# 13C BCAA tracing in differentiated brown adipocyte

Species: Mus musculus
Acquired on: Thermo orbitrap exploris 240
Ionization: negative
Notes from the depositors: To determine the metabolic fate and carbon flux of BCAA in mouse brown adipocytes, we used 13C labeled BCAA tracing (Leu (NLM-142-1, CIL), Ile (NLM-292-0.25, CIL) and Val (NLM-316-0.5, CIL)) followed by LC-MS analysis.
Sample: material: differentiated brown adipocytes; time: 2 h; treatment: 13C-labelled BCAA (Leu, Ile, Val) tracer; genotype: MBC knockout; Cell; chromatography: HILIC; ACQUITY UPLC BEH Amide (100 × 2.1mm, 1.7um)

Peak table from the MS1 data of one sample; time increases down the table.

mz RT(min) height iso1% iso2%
155.0018 7.00 7.7e5 - -
242.0800 7.00 7.0e5 - -
193.0354 7.00 6.9e5 6 -
330.0768 7.00 3.9e5 - -
253.0096 7.00 3.7e5 - -
398.1193 7.00 3.4e5 14 -
188.0564 7.00 2.9e5 - -
480.1228 7.00 1.5e5 - -
400.0987 7.00 1.5e5 - -
420.1015 7.00 1.3e5 - -
338.0990 7.00 1.2e5 - -
317.0021 7.00 9.8e4 - -
319.0914 7.00 9.6e4 - -
504.0842 7.00 8.5e4 - -
279.0252 7.00 6.5e4 - -
172.9579 7.03 8.2e5 - -
235.9536 7.03 3.8e5 - -
313.9311 7.03 1.4e5 - -
208.9346 7.03 6.8e4 - -
182.0221 7.06 4.5e5 - -
506.1363 7.06 1.6e5 - -
443.1404 7.06 1.4e5 - -
422.0612 7.06 1.1e5 - -
404.1043 7.06 7.4e4 - -
145.0619 7.07 7.0e5 12 23
200.0330 7.07 5.3e5 - -
325.1255 7.07 4.9e5 16 22
119.0350 7.07 4.9e5 - -
340.0578 7.07 3.4e5 - -
156.9908 7.07 2.5e5 - -
135.9805 7.07 2.4e5 - -
299.0063 7.07 2.3e5 - -
328.9845 7.07 2.2e5 - -
345.0150 7.07 2.1e5 - -
349.0748 7.07 2.0e5 - -
387.0257 7.07 1.6e5 - -
365.0316 7.07 1.5e5 - -
262.9552 7.07 1.5e5 - -
344.1017 7.07 1.3e5 - -
406.1289 7.07 1.3e5 - -
217.9836 7.07 1.2e5 - -
381.0088 7.07 1.1e5 - -
150.0398 7.07 1.0e5 - -
85.9996 7.07 9.3e4 - -
251.0150 7.07 8.9e4 - -
164.0387 7.07 8.7e4 - -
447.0347 7.07 7.7e4 - -
116.0353 7.07 7.4e4 - -
311.1096 7.07 7.1e4 - -
331.0445 7.07 6.7e4 - -
168.9893 7.07 6.5e4 - -
195.0510 7.09 9.2e5 10 -
222.0620 7.09 9.2e5 - -
366.1085 7.09 8.5e5 - -
283.0298 7.09 8.2e5 7 6
547.1686 7.09 8.2e5 - -
217.0030 7.09 7.7e5 8 -
87.0087 7.09 6.9e5 - -
343.0617 7.09 3.8e5 - -
305.0232 7.09 3.6e5 - -
261.0592 7.09 3.5e5 - -
263.0125 7.09 3.1e5 - -
203.0742 7.09 3.1e5 - -
236.0775 7.09 3.0e5 - -
282.0335 7.09 2.6e5 - -
191.0197 7.09 2.5e5 - -
463.0929 7.09 2.3e5 - -
546.1724 7.09 2.2e5 - -
159.0299 7.09 2.2e5 - -
334.1259 7.09 2.2e5 - -
365.0892 7.09 2.1e5 - -
115.0037 7.09 2.0e5 - -
177.0405 7.09 1.9e5 - -
162.9824 7.09 1.9e5 - -
158.0094 7.09 1.9e5 - -
321.0804 7.09 1.8e5 - -
324.0510 7.09 1.8e5 - -
293.1760 7.09 1.7e5 - -
362.0853 7.09 1.7e5 - -
99.0087 7.09 1.7e5 - -
325.0771 7.09 1.6e5 - -
279.0894 7.09 1.5e5 - -
131.0463 7.09 1.4e5 - -
286.9738 7.09 1.4e5 - -
341.1084 7.09 1.3e5 - -
113.0245 7.09 1.1e5 - -
253.0566 7.09 1.1e5 - -
403.0829 7.09 1.1e5 - -
258.9824 7.09 1.0e5 - -
175.0248 7.09 1.0e5 - -
125.0245 7.09 9.8e4 - -
491.0146 7.09 9.1e4 - -
78.9586 7.09 9.0e4 - -
463.0122 7.09 8.3e4 - -
164.0717 7.09 8.1e4 - -
227.0052 7.09 8.0e4 - -
130.0510 7.09 7.8e4 - -
184.9379 7.09 7.7e4 - -
473.2392 7.09 6.8e4 - -
216.0527 7.10 6.1e5 - -
